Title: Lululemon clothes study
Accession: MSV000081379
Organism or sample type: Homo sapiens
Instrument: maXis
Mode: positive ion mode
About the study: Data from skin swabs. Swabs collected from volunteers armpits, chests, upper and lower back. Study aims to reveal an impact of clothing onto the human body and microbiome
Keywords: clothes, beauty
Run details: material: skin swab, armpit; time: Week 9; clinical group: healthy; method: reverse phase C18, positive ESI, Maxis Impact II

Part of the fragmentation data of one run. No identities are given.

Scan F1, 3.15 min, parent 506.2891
MZ	Abundance
506.289	100
329.047	3
314.228	5
307.144	6
307.031	3
305.261	3
289.162	7
286.110	3
281.133	3
273.150	3
272.127	6
271.179	3
270.177	5
269.174	44
269.141	5
267.144	3
208.097	3
195.103	3
193.065	3
186.146	6
186.132	8
185.156	8
178.046	3
176.049	3
169.093	3
168.193	3
168.136	3
167.142	12
163.076	5
131.049	7
130.088	3
111.080	4
109.049	3
93.069	3
87.031	3
85.028	12

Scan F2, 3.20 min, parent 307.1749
MZ	Abundance
292.129	6
291.239	7
291.133	38
291.097	11
287.162	6
271.202	8
268.999	6
264.125	7
264.102	6
260.166	8
245.116	6
240.060	6
229.141	6
225.104	7
215.025	6
210.072	9
202.133	5
202.105	6
201.155	6
201.042	6
195.100	6
189.146	9
185.131	6
184.173	6
181.051	7
165.128	7
157.085	9
133.090	6
129.059	6
125.072	8
121.040	17
114.062	23
113.060	100
112.962	7
105.029	6
93.062	7

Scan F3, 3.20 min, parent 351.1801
MZ	Abundance
349.163	100
335.194	23
334.167	46
333.143	36
332.197	23
314.211	22
286.184	23
257.155	28
251.123	23
249.148	22
249.038	26
246.155	29
233.156	25
229.105	34
225.060	25
223.143	23
223.113	29
217.036	23
213.160	28
211.110	24
209.161	27
209.083	31
198.121	22
195.050	28
194.042	27
193.166	21
193.080	29
180.211	25
178.999	36
157.080	31
145.060	24
139.048	34
115.112	24
113.099	22
110.070	29
99.054	30

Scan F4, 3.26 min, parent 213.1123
MZ	Abundance
213.111	21
204.089	15
201.095	20
195.111	17
194.078	19
184.148	11
183.139	20
153.048	17
151.079	16
150.062	100
149.066	22
149.037	18
121.104	23
106.028	23
105.034	18

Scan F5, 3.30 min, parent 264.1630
MZ	Abundance
264.162	97
261.923	15
258.124	16
252.998	8
252.068	14
249.120	15
248.138	18
247.136	100
237.064	7
230.159	13
227.099	12
227.066	21
223.086	14
219.109	17
207.095	10
201.121	12
199.149	13
188.170	14
187.073	7
165.095	13
158.075	9
144.145	5
143.145	69
127.042	13
125.129	34
123.023	15
122.025	16

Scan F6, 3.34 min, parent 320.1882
MZ	Abundance
320.189	100
318.165	14
315.240	13
304.159	26
303.159	15
301.140	13
289.048	12
287.167	16
283.199	20
275.148	15
274.178	14
271.176	13
269.143	12
259.078	14
233.059	15
230.164	15
201.050	13
200.163	13
199.168	60
181.159	66
169.156	13
167.074	14
166.084	14
163.148	15
162.025	14
147.120	14
130.049	12
122.048	11
113.059	14
111.082	12
107.088	12
99.081	30
99.029	19
98.895	13
97.063	13
95.085	15

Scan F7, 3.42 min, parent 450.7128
MZ	Abundance
450.715	100
432.094	59
431.253	57
431.203	57
416.251	68
416.036	55
395.276	66
389.234	60
381.194	55
377.204	53
342.249	60
340.186	57
337.104	74
320.191	64
318.135	59
312.083	57
295.240	55
267.160	51
253.109	51
249.110	51
238.997	57
204.086	62
202.159	62
183.085	57
181.158	53
181.083	53
181.000	66
179.068	53
166.066	62
147.118	62
139.057	62
121.040	51
116.069	60
109.067	60
107.032	55
104.111	62

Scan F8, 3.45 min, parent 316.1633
MZ	Abundance
299.195	10
298.149	10
297.150	46
297.056	10
281.216	13
281.160	14
280.141	27
279.137	100
261.130	10
253.150	11
239.154	9
237.126	11
237.093	22
226.092	17
225.090	21
219.112	10
211.074	26
209.149	11
193.151	11
184.097	9
181.102	9
179.105	10
179.049	12
167.068	10
158.110	11
149.061	10
144.011	10
133.083	10
132.021	9
131.050	21
123.036	12
122.028	10
117.071	14
109.074	10
107.084	10
104.109	10

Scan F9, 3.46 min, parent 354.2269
MZ	Abundance
354.228	100
352.211	18
352.167	11
336.190	12
336.152	12
335.183	14
309.131	17
307.154	11
303.165	11
301.168	11
300.118	13
283.126	13
251.161	11
247.115	11
218.117	13
212.140	14
211.133	54
211.092	11
211.063	12
193.123	31
189.037	11
185.041	13
184.074	26
181.051	15
179.143	11
173.057	12
165.056	12
164.103	11
161.099	11
141.056	13
129.068	12
124.998	13
123.016	12
110.032	12
104.103	16
93.077	11

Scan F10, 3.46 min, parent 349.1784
MZ	Abundance
339.668	35
333.122	29
332.151	88
331.213	29
316.159	35
312.239	32
301.095	37
299.160	29
295.195	37
267.147	27
259.132	34
256.166	28
256.135	100
242.107	29
237.104	43
221.118	54
205.117	46
203.131	28
185.120	38
179.047	44
174.130	45
174.093	39
171.136	27
169.116	30
166.127	34
162.022	70
159.116	34
154.132	27
153.127	54
153.105	34
144.111	29
136.081	29
135.121	40
116.015	27
107.084	46
97.065	39

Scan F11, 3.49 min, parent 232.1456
MZ	Abundance
227.127	68
218.141	52
217.145	33
216.069	50
215.133	67
215.071	43
214.109	27
213.111	45
209.141	65
189.163	48
182.996	43
181.159	32
171.100	53
164.172	30
162.114	38
157.118	53
152.079	28
151.074	42
149.003	48
145.103	43
135.117	68
125.105	48
106.005	43
105.005	100
88.038	60
86.991	48
85.029	88

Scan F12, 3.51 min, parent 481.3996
MZ	Abundance
481.402	100
479.252	14
470.660	8
425.115	8
423.202	12
392.155	8
383.196	7
383.110	7
372.174	7
342.264	9
323.163	9
311.141	7
305.156	7
297.197	12
289.089	8
281.070	7
267.157	9
266.134	8
261.166	7
261.105	7
256.166	8
253.128	7
243.100	9
239.123	10
237.106	17
210.084	9
204.069	10
203.029	7
188.020	10
168.113	9
167.071	7
153.108	8
153.088	7
140.149	7
139.067	9
123.043	8

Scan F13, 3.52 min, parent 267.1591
MZ	Abundance
267.156	100
258.185	28
255.157	30
251.209	25
249.221	28
249.136	29
248.175	19
248.100	22
247.147	21
244.157	29
231.265	35
227.150	27
223.057	33
207.156	35
197.080	20
193.111	30
192.066	29
189.127	23
180.136	27
171.116	19
167.066	21
165.128	25
163.113	23
163.080	21
159.121	19
149.098	24
145.055	19
136.040	25
133.104	25
121.104	30
107.086	24
106.040	25
105.005	24
101.061	20
99.084	60
88.042	30

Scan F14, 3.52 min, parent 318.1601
MZ	Abundance
316.181	14
302.244	20
302.162	19
301.203	14
301.165	15
300.229	14
299.077	48
295.151	19
283.901	17
281.151	14
281.063	18
275.138	17
270.913	14
253.204	14
251.136	14
243.041	16
220.104	16
217.080	19
215.139	15
211.107	19
208.120	15
190.073	19
189.072	21
185.131	16
173.012	20
160.113	19
155.115	19
144.057	18
139.048	16
133.081	16
133.064	18
129.093	19
119.092	28
111.048	17
107.051	100
103.043	14

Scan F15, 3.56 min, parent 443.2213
MZ	Abundance
443.221	79
441.242	8
441.215	18
441.174	5
428.315	5
374.282	4
361.183	6
359.176	4
340.194	8
331.119	7
330.119	34
329.212	5
329.117	100
310.130	4
306.162	5
285.151	5
283.117	5
265.087	4
233.135	4
227.094	7
226.090	5
225.078	4
223.134	5
208.080	9
208.050	5
203.050	5
200.090	6
191.052	5
189.031	7
183.047	10
168.100	17
145.060	5
144.016	5
130.072	4
109.067	4
107.047	5

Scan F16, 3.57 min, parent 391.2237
MZ	Abundance
389.193	100
357.193	51
354.202	42
347.163	52
343.219	66
343.156	40
330.725	48
314.197	45
311.186	49
309.128	43
305.132	46
255.167	54
243.109	42
241.107	57
230.083	42
226.101	39
223.125	40
216.130	40
211.170	49
208.186	45
200.099	55
192.077	45
188.071	46
184.079	42
183.098	39
181.091	40
180.056	42
174.035	39
169.129	61
165.090	39
135.082	43
133.096	60
125.096	42
119.083	52
111.079	58
99.049	60

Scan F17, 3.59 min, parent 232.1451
MZ	Abundance
227.129	40
211.058	74
197.122	42
197.102	37
185.139	51
181.158	51
162.115	51
158.080	47
140.116	44
112.018	37
111.077	49
104.998	100
86.986	39

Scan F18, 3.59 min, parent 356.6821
MZ	Abundance
356.681	23
355.177	28
355.107	21
347.698	22
343.241	22
338.238	20
325.135	26
306.828	20
304.158	30
300.144	23
300.095	20
295.114	28
293.115	20
272.127	26
259.113	22
248.116	42
239.105	26
228.132	20
223.036	24
213.102	34
192.100	21
185.110	23
185.069	24
184.127	20
184.074	68
183.100	21
179.052	21
172.107	20
162.028	20
157.088	22
155.105	24
140.074	25
127.080	20
104.106	100
88.044	21
85.028	26

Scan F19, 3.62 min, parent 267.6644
MZ	Abundance
259.150	11
252.166	5
249.148	7
248.078	7
216.150	10
214.161	7
212.083	5
203.142	7
185.117	4
175.122	4
171.114	4
163.123	5
163.023	8
162.113	8
162.023	100
157.068	5
150.106	5
145.067	5
145.011	7
144.013	28
143.927	5
117.018	7
116.017	31
99.025	5
97.134	6
95.087	5
85.070	4
85.031	10
76.039	35

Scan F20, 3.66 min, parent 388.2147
MZ	Abundance
388.219	86
386.254	67
386.191	80
379.113	41
377.173	39
351.210	95
329.108	46
307.104	46
296.144	47
285.094	51
274.118	62
274.095	95
268.199	42
266.183	100
265.177	62
258.130	45
251.134	50
249.182	39
247.171	99
245.138	49
245.116	43
243.128	42
233.074	46
231.044	42
217.086	87
211.140	49
187.163	45
184.084	54
172.047	63
171.113	38
167.102	38
165.126	46
137.096	43
133.099	41
133.071	47
122.028	46

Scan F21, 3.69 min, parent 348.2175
MZ	Abundance
348.218	24
346.203	100
333.156	25
332.157	23
331.212	28
329.178	31
293.204	27
259.113	28
244.172	23
243.189	26
227.201	32
226.187	31
211.132	33
209.193	36
207.184	31
207.095	23
206.079	29
195.174	51
184.073	41
179.041	24
177.155	24
165.121	32
160.082	23
143.100	25
139.078	27
131.014	28
125.097	31
121.101	24
120.087	24
115.039	26
109.109	25
101.059	24
99.079	48
93.073	22
88.039	24
83.089	28

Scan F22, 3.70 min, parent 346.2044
MZ	Abundance
346.206	100
330.135	16
329.229	20
329.182	41
328.128	16
327.196	15
325.210	14
291.192	15
258.076	24
241.046	18
240.020	16
233.080	19
225.188	68
225.148	14
224.131	16
213.099	17
201.143	18
195.175	52
193.127	16
191.065	14
184.070	15
181.110	18
181.056	17
177.166	16
174.977	16
174.093	15
162.024	24
159.124	28
127.113	19
121.093	15
107.088	14
101.089	15
97.067	17
93.071	17
91.056	14
87.038	18

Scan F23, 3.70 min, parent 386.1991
MZ	Abundance
386.199	100
369.280	10
369.132	16
368.266	19
367.268	21
357.134	14
353.122	11
351.124	9
343.062	11
341.142	10
319.094	16
307.096	9
274.113	26
273.094	15
272.101	13
265.177	27
251.107	10
247.170	23
239.083	13
234.063	12
215.066	9
209.118	12
208.169	10
207.141	14
206.071	9
193.122	16
191.090	9
175.132	12
139.090	10
131.085	11
123.120	10
117.091	27
105.068	12
97.066	29
93.072	19
87.103	10

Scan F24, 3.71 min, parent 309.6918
MZ	Abundance
308.168	40
293.139	14
290.210	33
272.180	27
263.210	13
263.129	14
262.129	16
261.024	15
259.209	16
259.171	19
245.013	15
228.141	18
215.025	14
211.168	15
209.178	17
206.145	13
193.089	14
191.151	13
191.132	13
190.125	13
184.073	20
181.113	14
181.040	16
180.051	13
179.049	100
175.149	16
167.110	16
165.131	21
163.102	18
162.020	35
154.156	14
144.102	14
144.011	14
125.094	13
109.105	19
99.083	14

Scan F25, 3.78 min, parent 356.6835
MZ	Abundance
337.272	12
337.170	13
321.191	12
275.162	12
272.009	14
259.117	15
258.074	19
221.157	14
221.062	13
199.036	12
195.128	10
189.111	10
185.049	12
184.072	100
180.050	13
179.048	82
177.136	11
177.054	10
174.091	12
165.103	14
163.115	12
163.026	12
162.023	38
130.052	12
125.004	13
119.086	10
116.016	22
113.065	14
109.065	12
107.115	11
105.121	15
105.107	10
104.108	34
99.083	12

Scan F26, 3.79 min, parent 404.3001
MZ	Abundance
404.300	100
389.180	7
386.250	6
371.214	6
367.253	6
357.202	6
319.109	6
305.177	5
289.182	5
287.037	5
271.176	6
230.134	5
228.199	5
225.185	5
223.128	5
221.131	5
217.054	5
213.085	5
197.108	6
195.139	5
193.105	6
191.140	5
179.079	7
175.117	6
170.117	5
163.151	6
163.113	6
145.046	6
144.105	7
125.063	7
113.093	6
109.102	7
103.043	5
97.066	5
85.029	10
83.048	5

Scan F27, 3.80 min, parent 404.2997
MZ	Abundance
404.301	54
402.285	100
388.223	17
386.246	15
385.244	24
369.227	16
367.228	23
367.178	15
357.172	18
341.131	15
309.128	15
269.088	20
263.120	15
249.111	16
239.093	18
233.117	16
231.129	21
229.078	17
223.170	16
219.051	15
217.140	19
207.101	17
193.047	14
191.115	15
189.045	19
185.199	21
183.182	19
170.107	22
159.080	16
135.124	19
135.045	16
113.055	15
107.113	14
107.085	17
103.037	15
99.083	19

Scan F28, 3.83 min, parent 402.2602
MZ	Abundance
400.267	32
400.209	42
387.204	40
386.237	52
385.234	70
369.191	28
368.233	34
367.222	79
349.204	34
347.199	33
343.212	34
341.109	30
339.133	36
324.238	28
295.093	31
269.055	32
245.141	56
234.191	30
231.127	100
227.130	58
226.185	58
223.164	46
205.161	34
185.115	28
183.177	35
181.161	31
177.094	29
165.095	28
159.072	29
153.090	28
139.043	30
121.100	37
113.070	49
99.048	30
95.083	45
85.032	34

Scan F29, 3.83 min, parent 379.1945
MZ	Abundance
377.180	53
377.085	64
359.241	51
339.225	60
337.139	51
327.683	58
327.149	56
325.211	49
323.185	80
321.162	56
317.095	56
300.119	73
285.091	51
282.236	49
281.228	100
267.149	87
263.126	56
257.191	51
243.035	53
241.170	58
227.174	51
217.127	62
208.149	58
203.143	56
199.965	67
189.163	62
188.889	51
185.134	49
185.063	71
180.109	56
171.082	56
161.132	53
139.079	58
127.112	62
101.061	60
99.043	64

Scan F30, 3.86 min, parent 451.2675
MZ	Abundance
451.262	100
449.248	49
432.234	14
431.236	17
408.117	15
403.184	15
379.172	13
350.206	15
335.192	15
329.184	17
329.025	15
322.187	16
319.191	15
307.146	14
295.185	18
291.192	15
288.142	17
279.156	15
267.099	15
265.149	13
258.150	14
253.131	14
251.171	13
251.122	20
241.145	18
223.137	14
213.118	19
184.073	16
183.102	17
165.092	13
148.057	19
123.121	18
111.080	13
105.035	15
97.103	14
95.086	19

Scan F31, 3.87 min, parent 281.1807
MZ	Abundance
263.157	37
263.078	36
258.111	42
256.144	46
245.150	35
245.116	33
237.156	32
221.178	90
220.746	40
218.091	43
215.139	37
214.970	40
209.155	32
208.088	35
207.033	37
197.144	33
197.114	32
187.076	33
175.146	33
149.095	31
143.109	33
133.103	38
133.061	31
131.085	37
127.109	32
127.040	35
123.080	35
122.030	52
105.001	49
101.063	31
100.084	31
99.080	100
99.041	42
97.067	37
85.028	80
83.086	32

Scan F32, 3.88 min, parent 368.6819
MZ	Abundance
367.146	32
362.411	27
362.138	28
352.262	48
351.219	27
351.130	36
349.231	48
337.108	36
318.675	28
310.179	31
303.180	33
297.231	30
296.130	30
258.107	29
254.194	31
247.069	30
239.143	28
221.113	35
216.986	27
211.098	29
209.089	35
205.254	32
196.102	32
185.132	27
185.074	38
184.075	100
167.063	42
145.074	27
125.001	35
109.022	35
104.107	34
99.079	26
99.045	27
97.067	29
91.054	29
84.056	48

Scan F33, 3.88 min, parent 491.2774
MZ	Abundance
491.276	100
489.255	30
476.244	17
475.252	13
473.266	22
471.196	15
462.774	16
445.145	14
435.234	14
427.113	14
343.208	16
328.187	13
313.244	24
293.129	13
277.215	44
259.208	28
253.214	21
249.142	17
241.119	16
233.223	13
231.208	20
228.129	13
227.124	23
213.117	17
212.089	15
207.073	13
203.128	17
189.116	14
181.086	17
179.048	14
145.059	16
130.049	18
127.051	13
112.041	13
101.073	15
97.063	17

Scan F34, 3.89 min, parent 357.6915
MZ	Abundance
357.692	18
341.184	19
323.145	22
307.181	19
280.241	17
269.179	44
260.044	16
259.085	18
258.119	17
255.179	18
227.120	19
217.060	22
198.068	16
193.075	19
191.085	19
186.083	18
185.068	17
184.107	39
184.074	100
178.054	17
167.146	17
167.104	17
167.063	18
165.128	15
163.077	16
162.021	58
146.009	16
133.106	16
124.083	20
123.076	20
116.017	17
109.070	22
105.111	23
104.107	51
99.081	17
91.061	23

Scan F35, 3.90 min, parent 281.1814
MZ	Abundance
281.177	100
274.138	26
272.108	25
265.175	25
265.136	22
263.199	22
263.016	27
254.073	32
245.147	30
245.073	24
235.134	32
231.172	23
223.167	23
222.183	35
221.172	94
209.086	26
197.052	24
194.056	25
179.154	35
177.051	38
167.141	24
165.133	27
162.107	27
153.127	21
148.078	35
144.102	23
141.053	36
137.054	39
135.082	30
109.099	22
105.033	25
99.080	78
88.040	36
85.023	41
85.003	28
84.089	27

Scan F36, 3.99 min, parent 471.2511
MZ	Abundance
471.252	100
456.894	5
401.059	5
368.224	6
359.142	8
358.151	28
357.148	61
339.135	6
294.204	5
293.209	21
292.110	5
276.222	7
275.203	11
255.141	6
255.119	7
254.118	16
221.139	5
205.064	6
199.138	6
196.137	8
193.125	6
189.032	6
187.120	8
179.111	8
179.049	10
176.115	5
168.113	5
167.107	6
164.117	5
161.135	5
155.107	6
139.118	6
131.083	6
130.054	6
97.064	11
76.018	5

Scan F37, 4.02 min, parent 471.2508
MZ	Abundance
471.252	100
469.231	20
454.230	22
450.500	26
390.213	23
379.260	20
378.086	22
371.214	44
357.149	39
325.224	25
315.168	23
293.216	23
277.220	21
268.069	21
261.195	25
261.138	21
248.209	21
243.177	23
223.169	20
217.133	20
209.161	25
203.046	21
202.106	28
183.125	21
179.151	26
179.049	45
165.128	27
163.111	31
161.104	22
147.086	21
135.112	19
130.047	25
121.100	21
109.103	22
101.071	20
83.051	20

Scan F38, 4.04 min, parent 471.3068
MZ	Abundance
471.307	100
469.269	24
469.240	20
457.245	28
455.294	21
455.250	25
443.146	17
420.107	16
418.232	20
414.327	17
376.303	23
372.213	24
371.214	48
370.312	18
370.234	18
360.162	25
359.165	67
358.149	16
331.189	25
303.051	18
277.216	18
259.209	19
256.143	18
233.125	16
231.132	16
228.084	18
198.057	16
197.167	17
188.041	19
180.053	22
178.134	17
162.973	17
155.063	17
139.076	17
124.121	17
116.075	17

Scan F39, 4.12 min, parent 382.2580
MZ	Abundance
382.257	100
380.226	8
355.111	8
347.182	11
345.240	21
327.203	10
324.184	8
287.128	7
248.144	8
233.159	9
230.086	9
227.009	11
223.140	9
221.154	10
217.145	9
213.108	8
211.127	9
201.163	9
195.150	10
195.100	10
194.081	7
189.116	7
184.076	12
181.065	7
165.054	10
139.112	8
119.035	10
105.070	8
104.105	8
101.059	8
99.083	9
99.043	9
95.086	7
93.058	8
88.039	7
85.033	9

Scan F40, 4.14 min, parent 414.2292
MZ	Abundance
414.232	100
412.249	7
302.141	12
301.104	7
294.220	7
293.209	13
277.223	7
276.209	8
275.198	26
257.185	13
249.262	7
247.207	12
217.198	7
205.054	6
201.130	11
197.125	8
191.143	7
181.183	8
181.051	7
177.126	9
177.094	6
162.105	7
161.095	14
153.130	7
143.944	8
142.939	6
135.078	8
133.103	15
127.114	12
125.099	8
125.052	7
122.028	10
119.085	6
111.082	7
111.044	7
99.080	11
